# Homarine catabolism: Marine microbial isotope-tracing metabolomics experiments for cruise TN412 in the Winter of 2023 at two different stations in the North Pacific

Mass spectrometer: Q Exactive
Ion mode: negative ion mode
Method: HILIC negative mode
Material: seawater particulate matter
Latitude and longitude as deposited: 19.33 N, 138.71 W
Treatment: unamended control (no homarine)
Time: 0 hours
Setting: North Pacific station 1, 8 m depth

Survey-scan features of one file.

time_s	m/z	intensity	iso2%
362	146.965	5.0e5	-
362	93.033	2.2e5	-
362	273.077	1.5e5	-
362	222.063	7.5e4	-
363	239.140	6.0e4	-
363	293.176	5.9e4	-
363	80.916	4.7e4	-
364	61.017	1.3e5	-
364	61.978	9.8e4	-
364	152.038	6.5e4	-
364	134.046	4.7e4	-
364	87.008	4.4e4	-
365	61.961	7.3e4	-
366	61.017	2.2e5	-
367	120.043	5.5e4	-
367	231.100	4.9e4	-
367	147.075	4.4e4	-
368	61.027	6.2e4	-
370	125.054	5.4e4	-
370	85.003	5.1e4	-
372	91.039	1.1e5	-
372	89.023	8.3e4	-
372	115.039	5.2e4	-
372	134.046	4.9e4	-
372	165.041	4.6e4	-
372	121.028	4.5e4	-
373	134.054	9.2e4	-
373	182.047	7.4e4	-
373	99.055	7.3e4	-
373	172.051	7.2e4	-
373	80.024	7.0e4	-
373	215.105	6.5e4	-
373	144.043	5.5e4	-
373	149.035	5.4e4	-
373	115.014	4.7e4	-
374	226.073	5.9e4	-
374	220.084	5.6e4	-
375	199.062	9.5e4	-
375	132.039	9.4e4	-
375	176.046	8.3e4	-
